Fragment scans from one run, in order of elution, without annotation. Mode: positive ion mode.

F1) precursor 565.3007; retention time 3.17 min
147.119 <0.269>, 150.090 <0.259>, 169.101 <0.238>, 176.043 <0.248>, 177.053 <0.549>, 183.119 <0.220>, 185.096 <0.269>, 201.166 <0.283>, 207.067 <1.000>, 229.064 <0.220>, 239.074 <0.241>, 239.177 <0.234>, 243.096 <0.234>, 259.099 <0.465>, 309.176 <0.245>, 327.087 <0.234>, 381.251 <0.252>, 391.226 <0.234>, 409.238 <0.304>, 441.241 <0.224>, 445.251 <0.545>, 446.251 <0.220>

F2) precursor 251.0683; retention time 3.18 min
94.932 <0.087>, 95.083 <0.092>, 105.034 <0.188>, 107.083 <0.078>, 113.047 <0.095>, 113.060 <0.098>, 121.133 <0.084>, 123.119 <0.087>, 127.038 <0.090>, 147.078 <0.107>, 147.115 <0.118>, 149.048 <0.121>, 152.156 <0.092>, 163.072 <0.087>, 164.991 <0.095>, 166.050 <0.824>, 192.179 <0.139>, 193.128 <0.142>, 195.060 <0.090>, 205.137 <0.092>, 209.150 <0.121>, 251.066 <1.000>

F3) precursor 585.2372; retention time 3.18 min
159.116 <0.214>, 175.038 <0.308>, 189.054 <0.224>, 203.179 <0.202>, 207.064 <0.640>, 208.070 <0.243>, 218.081 <0.267>, 227.068 <0.199>, 229.086 <0.202>, 239.072 <0.334>, 259.094 <0.245>, 261.109 <0.365>, 265.083 <0.221>, 285.110 <0.221>, 297.108 <0.320>, 327.160 <1.000>, 328.157 <0.365>, 427.249 <0.685>, 463.269 <0.291>, 468.691 <0.762>, 469.185 <0.541>, 469.684 <0.344>

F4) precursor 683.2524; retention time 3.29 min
147.045 <0.084>, 175.041 <0.126>, 175.109 <0.036>, 191.068 <0.047>, 195.079 <0.036>, 203.072 <0.035>, 207.066 <0.111>, 208.067 <0.040>, 221.086 <0.040>, 229.087 <0.038>, 230.051 <0.036>, 249.115 <0.040>, 274.072 <0.081>, 319.166 <0.035>, 349.138 <0.035>, 355.113 <0.096>, 369.158 <0.043>, 480.137 <0.035>, 625.212 <0.035>, 649.163 <0.035>, 664.236 <0.046>, 683.253 <1.000>

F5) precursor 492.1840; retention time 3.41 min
134.060 <0.035>, 188.070 <0.646>, 189.073 <0.123>, 227.069 <0.050>, 242.076 <0.039>, 244.133 <1.000>, 245.084 <0.031>, 245.137 <0.182>, 265.083 <0.085>, 490.166 <0.050>

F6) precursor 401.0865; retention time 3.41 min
77.036 <0.142>, 93.068 <0.083>, 100.082 <0.085>, 105.034 <1.000>, 107.085 <0.118>, 116.068 <0.081>, 147.078 <0.081>, 173.088 <0.091>, 177.017 <0.083>, 209.206 <0.081>, 233.093 <0.105>, 261.093 <0.118>, 263.024 <0.124>, 279.052 <0.120>, 282.084 <0.095>, 294.063 <0.091>, 327.156 <0.126>, 342.142 <0.083>, 344.052 <0.083>, 355.674 <0.099>, 399.103 <0.114>, 399.137 <0.105>

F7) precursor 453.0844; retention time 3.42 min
131.048 <0.037>, 147.044 <0.068>, 175.039 <0.103>, 175.077 <0.036>, 187.038 <0.087>, 203.069 <1.000>, 204.075 <0.073>, 229.086 <0.245>, 242.119 <0.109>, 243.128 <0.033>, 245.080 <0.239>, 246.081 <0.047>, 270.109 <0.042>, 271.112 <0.037>, 288.123 <0.044>

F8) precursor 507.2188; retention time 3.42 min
175.041 <0.041>, 203.111 <0.043>, 203.179 <0.053>, 221.189 <0.059>, 229.085 <0.096>, 243.101 <0.052>, 245.065 <0.064>, 251.068 <0.217>, 252.073 <0.048>, 259.096 <0.255>, 260.099 <0.042>, 265.083 <0.049>, 269.076 <0.063>, 281.079 <0.449>, 282.081 <0.073>, 285.113 <0.067>, 286.113 <0.052>, 289.052 <0.323>, 290.061 <0.047>, 299.092 <0.080>, 463.231 <0.069>, 507.221 <1.000>

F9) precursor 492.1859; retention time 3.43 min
134.059 <0.033>, 175.041 <0.033>, 188.070 <0.976>, 189.073 <0.156>, 244.133 <1.000>, 245.136 <0.213>, 265.082 <0.032>, 490.169 <0.032>

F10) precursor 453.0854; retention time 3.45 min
147.119 <0.035>, 156.077 <0.139>, 161.057 <0.031>, 169.060 <0.035>, 173.061 <0.040>, 175.039 <0.278>, 187.040 <0.135>, 187.080 <0.035>, 203.070 <1.000>, 204.073 <0.156>, 205.077 <0.036>, 223.110 <0.031>, 227.067 <0.047>, 229.088 <0.196>, 245.081 <0.312>, 246.079 <0.031>, 259.044 <0.039>, 273.064 <0.048>, 288.088 <0.114>, 411.223 <0.038>, 450.143 <0.032>

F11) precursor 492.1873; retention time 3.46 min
134.063 <0.060>, 137.059 <0.064>, 159.044 <0.061>, 177.055 <0.201>, 188.071 <0.864>, 189.070 <0.116>, 201.093 <0.059>, 213.087 <0.074>, 219.068 <0.083>, 229.087 <0.215>, 242.081 <1.000>, 243.087 <0.089>, 244.060 <0.141>, 244.135 <0.669>, 245.082 <0.329>, 245.136 <0.123>, 261.138 <0.059>, 265.085 <0.184>, 368.664 <0.062>, 403.083 <0.063>, 446.178 <0.062>, 490.162 <0.139>

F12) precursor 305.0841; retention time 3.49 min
99.044 <0.104>, 103.023 <0.046>, 131.049 <0.103>, 161.097 <0.034>, 173.059 <0.100>, 175.041 <0.113>, 187.037 <0.075>, 189.056 <0.417>, 199.041 <0.066>, 201.056 <0.165>, 202.061 <0.044>, 203.071 <0.083>, 213.053 <0.045>, 215.072 <0.039>, 229.087 <0.042>, 235.040 <0.082>, 243.102 <1.000>, 244.101 <0.186>, 245.126 <0.041>, 255.104 <0.042>, 287.075 <0.060>, 305.086 <0.059>

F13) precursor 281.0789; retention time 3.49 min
81.068 <0.093>, 109.100 <0.124>, 111.048 <0.110>, 150.089 <0.107>, 151.070 <0.104>, 157.100 <0.148>, 158.997 <0.104>, 177.005 <0.146>, 191.026 <0.104>, 215.106 <0.099>, 219.054 <0.091>, 229.125 <0.093>, 229.150 <0.115>, 248.124 <0.162>, 249.080 <0.168>, 256.053 <0.099>, 261.178 <0.110>, 264.110 <0.102>, 279.122 <0.162>, 279.167 <0.104>, 279.201 <0.214>, 281.081 <1.000>

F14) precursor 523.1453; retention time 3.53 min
127.037 <0.033>, 145.052 <0.031>, 177.053 <0.033>, 193.086 <0.053>, 205.050 <0.511>, 206.053 <0.084>, 207.062 <0.037>, 209.082 <0.053>, 229.085 <0.033>, 233.082 <0.035>, 242.057 <0.051>, 257.081 <0.162>, 259.095 <0.036>, 265.084 <0.033>, 275.092 <1.000>, 276.096 <0.149>, 376.667 <0.149>

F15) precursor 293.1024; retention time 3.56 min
165.055 <0.079>, 173.079 <0.047>, 177.055 <0.053>, 187.042 <0.079>, 189.054 <0.056>, 191.033 <0.061>, 205.049 <0.239>, 217.047 <0.069>, 218.062 <0.068>, 219.067 <0.071>, 221.044 <0.197>, 233.082 <1.000>, 234.083 <0.134>, 239.092 <0.042>, 251.069 <0.282>, 269.084 <0.068>, 273.131 <0.131>, 274.140 <0.052>, 275.093 <0.193>, 276.096 <0.058>, 291.126 <0.066>, 293.104 <0.365>

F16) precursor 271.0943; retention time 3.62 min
77.032 <0.026>, 85.065 <0.028>, 105.034 <0.037>, 106.063 <0.023>, 121.103 <0.032>, 134.063 <0.117>, 144.085 <0.031>, 147.119 <0.024>, 158.996 <0.028>, 172.075 <0.049>, 176.111 <0.025>, 177.096 <0.036>, 178.077 <0.027>, 184.048 <0.024>, 186.067 <0.034>, 223.112 <0.024>, 226.084 <0.043>, 230.085 <0.025>, 253.105 <0.030>, 253.140 <0.028>, 255.140 <0.029>, 271.096 <1.000>

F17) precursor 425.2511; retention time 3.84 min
115.057 <0.079>, 119.086 <0.121>, 152.988 <0.064>, 181.085 <0.065>, 185.114 <0.083>, 243.105 <0.126>, 264.057 <0.114>, 267.060 <0.309>, 281.150 <0.069>, 293.186 <0.083>, 337.083 <0.072>, 359.152 <0.071>, 359.215 <0.078>, 363.128 <0.071>, 369.108 <0.068>, 373.705 <0.064>, 397.137 <0.065>, 397.200 <0.065>, 408.118 <0.075>, 409.203 <0.081>, 423.226 <0.154>, 425.254 <1.000>

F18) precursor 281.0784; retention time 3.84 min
83.085 <0.039>, 95.086 <0.083>, 111.046 <0.036>, 119.086 <0.037>, 123.042 <0.039>, 153.055 <0.036>, 196.073 <0.036>, 201.159 <0.051>, 203.178 <0.052>, 219.171 <0.056>, 222.192 <0.036>, 235.162 <0.042>, 244.107 <0.094>, 245.109 <0.071>, 245.140 <0.036>, 249.054 <0.048>, 250.000 <0.037>, 256.044 <0.048>, 263.193 <0.044>, 265.094 <0.047>, 272.070 <0.046>, 281.080 <1.000>

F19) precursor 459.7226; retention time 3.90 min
107.046 <0.016>, 229.083 <0.047>, 304.134 <0.018>, 315.671 <0.017>, 348.672 <0.016>, 353.664 <0.036>, 354.168 <0.016>, 360.671 <0.059>, 361.172 <0.017>, 367.665 <0.017>, 374.184 <0.016>, 389.188 <0.024>, 396.690 <0.026>, 397.199 <0.017>, 410.204 <0.066>, 410.716 <0.019>, 445.723 <0.067>, 446.228 <0.065>, 446.728 <0.015>, 447.724 <0.015>, 450.713 <0.015>, 459.722 <1.000>

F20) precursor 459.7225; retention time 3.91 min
205.091 <0.014>, 229.089 <0.044>, 237.112 <0.013>, 243.098 <0.030>, 267.140 <0.015>, 353.666 <0.033>, 354.166 <0.032>, 360.677 <0.033>, 378.205 <0.013>, 389.685 <0.012>, 390.198 <0.013>, 396.193 <0.039>, 397.197 <0.022>, 402.689 <0.021>, 410.209 <0.031>, 410.717 <0.021>, 414.093 <0.013>, 445.727 <0.087>, 446.228 <0.036>, 452.730 <0.017>, 457.203 <0.012>, 459.722 <1.000>

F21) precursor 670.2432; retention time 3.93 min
175.039 <0.072>, 201.051 <0.039>, 207.064 <0.099>, 243.102 <1.000>, 244.105 <0.148>, 299.059 <0.075>, 301.035 <0.048>, 317.069 <0.098>, 319.050 <0.075>, 325.210 <0.048>, 335.082 <0.122>, 410.143 <0.043>, 410.650 <0.041>, 413.151 <0.039>, 419.142 <0.172>, 465.302 <0.039>, 533.244 <0.045>, 540.191 <0.354>, 540.696 <0.298>, 541.186 <0.090>, 577.176 <0.133>, 578.177 <0.055>

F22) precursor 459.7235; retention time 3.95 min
159.080 <0.019>, 175.041 <0.015>, 188.083 <0.020>, 215.107 <0.040>, 229.086 <0.110>, 230.089 <0.032>, 251.107 <0.016>, 253.104 <0.015>, 318.139 <0.020>, 345.654 <0.019>, 353.669 <0.025>, 360.675 <0.030>, 389.186 <0.024>, 389.686 <0.025>, 396.192 <0.023>, 409.703 <0.015>, 410.206 <0.028>, 410.708 <0.018>, 445.728 <0.043>, 446.226 <0.030>, 446.726 <0.024>, 459.724 <1.000>

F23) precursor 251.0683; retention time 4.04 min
79.053 <0.145>, 92.056 <0.086>, 98.975 <0.062>, 111.080 <0.214>, 119.091 <0.141>, 134.062 <0.097>, 139.032 <0.117>, 145.100 <0.083>, 159.095 <0.093>, 161.134 <0.079>, 171.078 <0.103>, 177.086 <0.100>, 178.059 <0.124>, 190.126 <0.117>, 191.070 <0.093>, 192.083 <0.159>, 229.045 <0.062>, 251.067 <1.000>

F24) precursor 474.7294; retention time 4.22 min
121.063 <0.081>, 159.118 <0.094>, 161.061 <0.131>, 201.090 <0.111>, 202.095 <0.101>, 205.046 <0.083>, 207.065 <0.100>, 217.120 <0.117>, 229.087 <0.409>, 240.116 <0.084>, 245.114 <0.087>, 251.068 <0.152>, 269.077 <0.112>, 284.108 <0.107>, 355.156 <0.088>, 415.208 <0.171>, 426.199 <0.084>, 465.717 <0.081>, 466.231 <0.122>, 472.205 <0.437>, 473.210 <0.119>, 474.732 <1.000>

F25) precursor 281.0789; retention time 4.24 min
95.087 <0.089>, 107.085 <0.089>, 114.053 <0.097>, 120.043 <0.128>, 121.030 <0.077>, 133.101 <0.077>, 134.097 <0.080>, 148.075 <0.145>, 150.101 <0.097>, 158.010 <0.077>, 173.024 <0.087>, 180.111 <0.082>, 181.090 <0.080>, 191.070 <0.114>, 192.077 <0.082>, 197.054 <0.089>, 203.173 <0.089>, 221.062 <0.092>, 237.079 <0.104>, 248.039 <0.082>, 263.091 <0.080>, 281.080 <1.000>

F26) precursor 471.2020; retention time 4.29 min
105.069 <0.234>, 143.086 <0.221>, 159.045 <0.327>, 159.080 <0.251>, 161.060 <0.359>, 173.099 <0.308>, 185.093 <0.253>, 199.076 <0.212>, 213.053 <0.378>, 215.073 <0.261>, 220.122 <0.221>, 229.085 <0.629>, 243.103 <0.217>, 257.086 <0.223>, 347.169 <0.253>, 365.174 <0.556>, 409.204 <0.255>, 411.183 <0.363>, 425.196 <0.563>, 427.217 <0.242>, 453.190 <0.440>, 471.205 <1.000>

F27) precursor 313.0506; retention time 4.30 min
84.960 <0.221>, 122.010 <0.151>, 128.059 <0.124>, 167.070 <0.161>, 189.056 <0.260>, 191.078 <0.121>, 195.083 <0.155>, 198.074 <0.118>, 207.047 <0.115>, 211.099 <0.130>, 213.050 <0.112>, 230.046 <0.133>, 243.013 <0.188>, 251.143 <0.115>, 257.074 <0.161>, 259.135 <0.161>, 260.107 <0.109>, 280.062 <0.182>, 289.135 <0.109>, 297.150 <0.179>, 311.047 <0.115>, 313.052 <1.000>

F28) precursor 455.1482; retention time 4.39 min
159.045 <0.080>, 175.038 <0.593>, 179.084 <0.087>, 187.039 <0.130>, 189.051 <0.184>, 199.038 <0.081>, 200.080 <0.084>, 201.053 <0.144>, 213.056 <0.207>, 213.094 <0.161>, 214.054 <0.104>, 215.073 <0.083>, 217.058 <0.111>, 229.086 <1.000>, 253.085 <0.126>, 281.119 <0.218>, 282.123 <0.147>, 349.067 <0.119>, 383.269 <0.090>, 401.095 <0.159>, 453.094 <0.169>, 455.147 <0.927>

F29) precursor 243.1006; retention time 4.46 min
115.058 <0.062>, 131.048 <0.250>, 159.044 <0.156>, 161.063 <0.054>, 173.061 <0.215>, 175.039 <0.123>, 176.046 <0.077>, 185.059 <0.078>, 185.090 <0.052>, 187.039 <0.153>, 188.035 <0.051>, 189.054 <0.818>, 190.060 <0.102>, 199.038 <0.059>, 201.051 <0.075>, 201.092 <0.101>, 203.072 <0.059>, 213.056 <0.122>, 215.110 <0.054>, 227.070 <0.071>, 229.089 <0.056>, 243.099 <1.000>

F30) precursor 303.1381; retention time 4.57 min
131.047 <0.092>, 145.066 <0.063>, 175.042 <0.068>, 181.093 <0.064>, 182.093 <0.059>, 196.115 <0.080>, 205.098 <0.088>, 218.073 <0.062>, 219.080 <0.066>, 220.088 <0.068>, 231.085 <0.085>, 242.110 <0.142>, 245.081 <0.108>, 246.098 <0.067>, 259.075 <0.062>, 261.097 <0.060>, 272.055 <0.394>, 273.061 <0.067>, 275.140 <0.092>, 287.081 <0.102>, 287.164 <0.061>, 303.140 <1.000>

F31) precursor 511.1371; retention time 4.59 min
105.033 <0.073>, 135.081 <0.115>, 163.149 <0.012>, 175.038 <0.020>, 245.081 <0.015>, 251.070 <0.031>, 252.071 <0.012>, 256.133 <0.363>, 257.139 <0.046>, 259.100 <0.026>, 261.111 <0.011>, 267.065 <0.084>, 267.097 <0.011>, 268.105 <0.018>, 281.081 <0.055>, 285.075 <0.016>, 285.114 <0.014>, 286.116 <0.023>, 299.094 <0.013>, 407.261 <0.012>, 509.219 <0.036>, 511.137 <1.000>

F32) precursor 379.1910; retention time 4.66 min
95.010 <0.123>, 159.008 <1.000>, 160.011 <0.037>, 379.191 <0.118>

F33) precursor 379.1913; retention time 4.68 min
95.010 <0.108>, 159.009 <1.000>, 160.011 <0.041>, 161.005 <0.031>, 379.192 <0.105>

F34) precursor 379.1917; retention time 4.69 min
95.010 <0.113>, 159.009 <1.000>, 160.012 <0.037>, 161.004 <0.032>, 379.193 <0.109>

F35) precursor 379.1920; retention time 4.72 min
95.010 <0.174>, 107.051 <0.054>, 131.049 <0.036>, 159.009 <1.000>, 160.013 <0.045>, 161.007 <0.080>, 175.038 <0.093>, 176.042 <0.034>, 187.039 <0.035>, 189.055 <0.072>, 202.072 <0.045>, 205.049 <0.034>, 227.065 <0.034>, 240.067 <0.056>, 245.049 <0.036>, 245.088 <0.051>, 256.075 <0.041>, 257.081 <0.109>, 277.184 <0.103>, 313.146 <0.290>, 377.230 <0.155>, 379.191 <0.157>

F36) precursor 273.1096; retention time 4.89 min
141.020 <0.052>, 144.087 <0.109>, 161.021 <0.059>, 172.074 <0.057>, 175.064 <0.054>, 176.082 <0.065>, 180.057 <0.052>, 183.069 <0.056>, 214.048 <0.148>, 218.083 <0.061>, 227.069 <0.095>, 228.061 <0.064>, 229.073 <0.280>, 230.078 <0.078>, 233.081 <0.091>, 240.099 <0.053>, 243.054 <0.057>, 253.189 <0.057>, 257.070 <0.401>, 257.128 <0.060>, 267.037 <0.071>, 273.110 <1.000>

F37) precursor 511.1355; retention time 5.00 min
161.060 <0.010>, 175.040 <0.012>, 175.087 <0.009>, 189.053 <0.015>, 223.109 <0.010>, 233.115 <0.010>, 251.070 <0.076>, 252.071 <0.024>, 265.086 <0.019>, 267.061 <0.040>, 269.073 <0.020>, 269.102 <0.011>, 281.078 <0.198>, 282.083 <0.023>, 286.109 <0.011>, 299.090 <0.032>, 397.075 <0.010>, 493.117 <0.010>, 508.193 <0.013>, 509.158 <0.080>, 509.215 <0.018>, 511.137 <1.000>

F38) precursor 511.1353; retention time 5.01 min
131.046 <0.015>, 187.036 <0.016>, 209.024 <0.015>, 225.048 <0.013>, 233.114 <0.018>, 251.067 <0.084>, 252.069 <0.014>, 259.098 <0.032>, 267.062 <0.023>, 272.103 <0.014>, 281.078 <0.343>, 282.082 <0.046>, 283.085 <0.014>, 286.111 <0.016>, 299.089 <0.060>, 300.095 <0.019>, 323.087 <0.020>, 496.111 <0.020>, 508.209 <0.016>, 509.156 <0.093>, 509.211 <0.034>, 511.135 <1.000>

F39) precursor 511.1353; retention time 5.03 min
175.036 <0.017>, 187.038 <0.020>, 227.031 <0.041>, 229.054 <0.034>, 232.070 <0.023>, 245.077 <0.019>, 251.066 <0.134>, 252.069 <0.031>, 259.096 <0.060>, 267.065 <0.032>, 267.098 <0.017>, 269.077 <0.019>, 281.079 <0.464>, 282.082 <0.121>, 289.091 <0.019>, 299.086 <0.063>, 315.086 <0.018>, 478.089 <0.019>, 493.115 <0.024>, 509.156 <0.113>, 509.209 <0.024>, 511.137 <1.000>

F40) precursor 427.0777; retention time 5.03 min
93.069 <0.289>, 109.068 <0.134>, 118.952 <0.096>, 147.121 <0.094>, 159.081 <0.090>, 169.074 <0.156>, 175.082 <0.102>, 181.064 <0.092>, 199.108 <0.160>, 211.116 <0.102>, 215.107 <0.130>, 233.134 <0.092>, 243.065 <0.168>, 309.172 <0.096>, 322.208 <0.100>, 355.794 <0.090>, 367.233 <0.118>, 407.128 <0.090>, 425.168 <0.112>, 425.224 <0.210>, 425.325 <0.098>, 427.077 <1.000>

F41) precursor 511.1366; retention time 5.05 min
175.038 <0.063>, 189.055 <0.041>, 205.048 <0.110>, 211.033 <0.034>, 227.030 <0.068>, 251.067 <0.198>, 252.070 <0.066>, 259.099 <0.079>, 261.118 <0.034>, 267.061 <0.064>, 267.104 <0.031>, 268.068 <0.034>, 269.079 <0.046>, 281.076 <0.375>, 282.081 <0.059>, 283.092 <0.470>, 284.099 <0.095>, 299.089 <0.133>, 496.108 <0.036>, 509.148 <0.238>, 509.216 <0.103>, 511.138 <1.000>

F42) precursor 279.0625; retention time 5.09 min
85.065 <0.053>, 109.100 <0.034>, 121.070 <0.035>, 145.098 <0.043>, 175.030 <0.042>, 190.025 <0.094>, 195.091 <0.054>, 199.038 <0.031>, 205.048 <0.497>, 205.126 <0.035>, 206.052 <0.107>, 207.077 <0.034>, 243.073 <0.037>, 247.074 <0.032>, 257.086 <0.036>, 260.040 <0.031>, 261.114 <0.495>, 262.127 <0.047>, 267.074 <0.036>, 273.841 <0.040>, 277.129 <0.033>, 279.065 <1.000>

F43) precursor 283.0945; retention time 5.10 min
131.046 <0.181>, 132.056 <0.132>, 159.045 <0.195>, 165.072 <0.192>, 173.063 <0.242>, 175.038 <0.942>, 189.028 <0.137>, 193.045 <0.124>, 201.055 <0.159>, 213.055 <0.115>, 231.115 <0.121>, 241.093 <0.121>, 243.100 <0.780>, 260.077 <0.124>, 260.104 <0.192>, 264.061 <0.143>, 267.100 <0.714>, 269.040 <0.118>, 273.076 <0.121>, 280.076 <0.121>, 281.176 <0.146>, 283.095 <1.000>

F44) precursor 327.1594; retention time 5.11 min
175.042 <0.030>, 197.059 <0.032>, 199.076 <0.033>, 203.033 <0.150>, 212.084 <0.033>, 213.055 <0.062>, 217.049 <0.035>, 227.071 <0.081>, 229.048 <0.030>, 239.070 <0.227>, 241.050 <0.110>, 245.083 <0.058>, 253.085 <0.054>, 255.065 <0.206>, 256.068 <0.037>, 259.097 <0.097>, 271.096 <0.214>, 273.073 <0.073>, 285.115 <0.121>, 297.113 <0.226>, 298.114 <0.031>, 327.161 <1.000>

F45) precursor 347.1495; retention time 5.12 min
203.034 <0.068>, 203.069 <0.042>, 215.069 <0.046>, 217.051 <0.088>, 229.053 <0.045>, 231.030 <0.034>, 231.063 <0.110>, 243.066 <0.042>, 245.078 <0.116>, 255.067 <0.057>, 259.096 <0.091>, 271.095 <0.133>, 273.076 <0.048>, 275.090 <0.046>, 287.095 <0.047>, 287.128 <1.000>, 288.132 <0.114>, 299.126 <0.054>, 301.145 <0.056>, 329.136 <0.284>, 330.143 <0.079>, 347.150 <0.204>

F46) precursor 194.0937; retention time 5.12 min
83.073 <0.024>, 91.052 <0.038>, 102.047 <0.024>, 116.061 <0.035>, 119.048 <0.091>, 121.061 <0.033>, 131.051 <0.108>, 133.066 <0.033>, 135.042 <0.025>, 139.990 <0.021>, 145.107 <0.020>, 147.042 <0.049>, 151.075 <0.089>, 161.039 <0.024>, 162.065 <0.040>, 163.033 <0.019>, 163.073 <0.105>, 165.058 <0.031>, 179.071 <0.199>, 180.071 <0.037>, 183.114 <0.021>, 194.094 <1.000>

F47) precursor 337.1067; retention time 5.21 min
119.084 <0.225>, 121.094 <0.173>, 140.003 <0.103>, 157.100 <0.201>, 159.095 <0.112>, 159.115 <0.272>, 161.130 <0.126>, 173.061 <0.375>, 177.057 <0.112>, 189.055 <0.119>, 196.131 <0.110>, 213.134 <0.110>, 217.047 <0.822>, 217.160 <0.213>, 218.051 <0.145>, 235.038 <0.180>, 235.061 <0.323>, 243.096 <0.138>, 251.074 <0.117>, 284.119 <0.103>, 335.130 <0.319>, 337.109 <1.000>

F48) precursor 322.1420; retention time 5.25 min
77.040 <0.086>, 125.093 <0.077>, 130.082 <0.101>, 133.055 <0.099>, 149.060 <0.310>, 159.121 <0.107>, 163.074 <0.438>, 201.093 <0.103>, 219.102 <0.217>, 219.185 <0.095>, 221.130 <0.252>, 222.126 <0.082>, 262.118 <0.114>, 272.132 <0.146>, 280.086 <0.090>, 281.081 <0.837>, 282.081 <0.273>, 283.093 <0.090>, 283.153 <0.077>, 299.085 <0.193>, 320.187 <0.078>, 322.142 <1.000>

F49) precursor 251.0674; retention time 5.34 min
134.061 <0.035>, 251.068 <1.000>

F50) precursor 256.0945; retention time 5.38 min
159.042 <0.055>, 173.056 <0.078>, 174.030 <0.115>, 175.073 <0.054>, 177.056 <0.088>, 184.050 <0.062>, 189.056 <0.252>, 198.068 <0.061>, 201.055 <0.334>, 202.029 <0.074>, 202.087 <0.052>, 205.049 <0.205>, 213.055 <0.130>, 217.050 <0.172>, 226.060 <0.068>, 227.070 <0.371>, 229.051 <1.000>, 230.059 <0.073>, 241.084 <0.047>, 243.071 <0.085>, 244.075 <0.125>, 256.094 <0.305>

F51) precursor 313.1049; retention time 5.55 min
84.959 <0.049>, 131.049 <0.217>, 132.053 <0.069>, 147.122 <0.063>, 173.056 <0.046>, 175.077 <0.050>, 189.054 <0.199>, 191.143 <0.045>, 193.095 <0.050>, 203.034 <0.063>, 206.073 <0.052>, 229.087 <0.078>, 240.064 <0.046>, 240.112 <0.070>, 242.121 <0.062>, 256.060 <0.150>, 257.083 <0.074>, 267.102 <0.125>, 295.137 <0.068>, 301.093 <0.072>, 311.092 <0.049>, 313.106 <1.000>

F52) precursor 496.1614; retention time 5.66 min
105.032 <0.051>, 189.056 <0.079>, 203.070 <0.063>, 203.180 <0.052>, 215.058 <0.083>, 229.084 <0.076>, 257.076 <0.082>, 258.075 <0.537>, 259.096 <0.640>, 260.097 <0.055>, 265.082 <0.074>, 270.071 <0.076>, 286.072 <1.000>, 287.074 <0.232>, 371.095 <0.054>, 478.152 <0.071>, 479.155 <0.048>, 482.122 <0.054>, 493.130 <0.144>, 494.131 <0.100>, 494.220 <0.084>, 496.162 <0.921>

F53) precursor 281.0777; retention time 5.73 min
181.087 <0.009>, 281.078 <1.000>

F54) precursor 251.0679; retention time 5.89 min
95.047 <0.034>, 103.073 <0.030>, 126.895 <0.036>, 132.911 <0.047>, 141.016 <0.027>, 143.084 <0.035>, 146.067 <0.051>, 147.044 <0.040>, 148.039 <0.033>, 159.032 <0.148>, 166.082 <0.027>, 177.065 <0.030>, 180.094 <0.032>, 195.056 <0.144>, 201.161 <0.048>, 215.145 <0.028>, 218.118 <0.030>, 227.043 <0.034>, 236.052 <0.045>, 241.159 <0.043>, 249.179 <0.031>, 251.069 <1.000>

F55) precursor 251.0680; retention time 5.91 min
105.068 <0.056>, 111.137 <0.048>, 117.067 <0.051>, 119.084 <0.059>, 122.048 <0.051>, 159.032 <0.081>, 177.125 <0.082>, 178.080 <0.090>, 188.101 <0.047>, 190.034 <0.054>, 194.094 <0.043>, 195.099 <0.068>, 196.081 <0.054>, 203.109 <0.068>, 203.140 <0.054>, 209.100 <0.054>, 215.137 <0.050>, 216.788 <0.050>, 219.116 <0.051>, 222.108 <0.051>, 249.158 <0.089>, 251.069 <1.000>

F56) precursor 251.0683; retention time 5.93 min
107.051 <0.028>, 113.061 <0.029>, 119.088 <0.027>, 131.086 <0.028>, 136.066 <0.025>, 153.124 <0.024>, 163.074 <0.023>, 166.088 <0.074>, 180.087 <0.025>, 181.064 <0.024>, 188.160 <0.031>, 190.076 <0.023>, 194.066 <0.038>, 197.048 <0.025>, 199.113 <0.031>, 207.116 <0.030>, 209.105 <0.026>, 218.078 <0.035>, 221.094 <0.052>, 233.153 <0.024>, 249.179 <0.027>, 251.070 <1.000>

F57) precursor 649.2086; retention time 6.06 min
241.088 <0.165>, 243.066 <0.186>, 243.100 <0.209>, 259.096 <0.425>, 262.077 <0.169>, 270.074 <0.281>, 279.080 <0.328>, 287.078 <0.172>, 288.085 <0.460>, 297.094 <0.138>, 391.117 <0.241>, 399.116 <1.000>, 400.124 <0.427>, 402.127 <0.311>, 408.128 <0.566>, 410.122 <0.343>, 416.119 <0.148>, 520.172 <0.328>, 520.671 <0.281>, 521.176 <0.170>, 528.162 <0.184>, 528.669 <0.227>

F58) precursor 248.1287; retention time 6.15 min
91.052 <0.161>, 107.049 <0.106>, 117.058 <0.066>, 119.048 <0.647>, 120.050 <0.087>, 129.070 <0.089>, 133.033 <0.171>, 134.030 <0.085>, 137.059 <0.092>, 146.066 <0.066>, 151.040 <0.349>, 161.097 <1.000>, 162.103 <0.105>, 171.086 <0.116>, 172.076 <0.100>, 176.084 <0.074>, 178.088 <0.605>, 186.046 <0.068>, 189.091 <0.994>, 190.094 <0.138>, 221.137 <0.076>, 222.063 <0.063>

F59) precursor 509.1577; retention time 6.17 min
175.041 <0.117>, 189.057 <0.104>, 201.056 <0.084>, 229.087 <0.352>, 243.102 <0.147>, 248.128 <0.053>, 251.069 <0.622>, 252.070 <0.125>, 265.085 <0.688>, 266.085 <0.088>, 267.063 <0.300>, 267.102 <0.122>, 269.078 <0.110>, 273.062 <0.055>, 280.130 <0.115>, 281.080 <1.000>, 282.079 <0.177>, 285.112 <0.103>, 299.091 <0.199>, 401.107 <0.130>, 451.316 <0.060>, 509.160 <0.876>

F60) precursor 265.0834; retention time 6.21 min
81.039 <0.070>, 105.068 <0.059>, 117.964 <0.057>, 124.020 <0.068>, 131.048 <0.124>, 135.113 <0.063>, 150.039 <0.068>, 162.135 <0.122>, 165.070 <0.068>, 165.102 <0.091>, 177.055 <0.060>, 187.060 <0.066>, 190.046 <0.094>, 204.126 <0.062>, 211.078 <0.060>, 228.068 <0.076>, 236.060 <0.083>, 239.035 <0.083>, 239.174 <0.063>, 247.058 <0.059>, 257.061 <0.065>, 265.085 <1.000>

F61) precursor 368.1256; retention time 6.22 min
105.034 <0.132>, 145.026 <0.041>, 224.106 <0.060>, 246.089 <0.292>, 247.093 <0.038>, 264.099 <0.042>, 265.051 <0.012>, 368.126 <1.000>

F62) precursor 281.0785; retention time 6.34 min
105.074 <0.038>, 107.053 <0.057>, 109.065 <0.033>, 109.104 <0.038>, 115.074 <0.102>, 121.099 <0.038>, 123.043 <0.052>, 153.994 <0.035>, 169.049 <0.035>, 175.149 <0.033>, 178.087 <0.034>, 179.109 <0.037>, 180.077 <0.042>, 191.069 <0.044>, 193.048 <0.033>, 224.209 <0.047>, 236.150 <0.034>, 258.139 <0.037>, 264.227 <0.072>, 273.085 <0.036>, 279.186 <0.037>, 281.080 <1.000>

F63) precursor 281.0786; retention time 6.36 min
111.121 <0.048>, 120.049 <0.043>, 133.068 <0.047>, 155.086 <0.074>, 161.096 <0.059>, 169.037 <0.045>, 191.150 <0.045>, 195.085 <0.041>, 204.032 <0.047>, 206.970 <0.044>, 211.081 <0.054>, 222.105 <0.039>, 225.090 <0.043>, 242.057 <0.056>, 251.002 <0.040>, 256.053 <0.043>, 260.114 <0.037>, 263.064 <0.095>, 269.032 <0.045>, 273.075 <0.059>, 274.066 <0.044>, 281.076 <1.000>

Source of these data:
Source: Citrus sinensis
MS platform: maXis 4G
Study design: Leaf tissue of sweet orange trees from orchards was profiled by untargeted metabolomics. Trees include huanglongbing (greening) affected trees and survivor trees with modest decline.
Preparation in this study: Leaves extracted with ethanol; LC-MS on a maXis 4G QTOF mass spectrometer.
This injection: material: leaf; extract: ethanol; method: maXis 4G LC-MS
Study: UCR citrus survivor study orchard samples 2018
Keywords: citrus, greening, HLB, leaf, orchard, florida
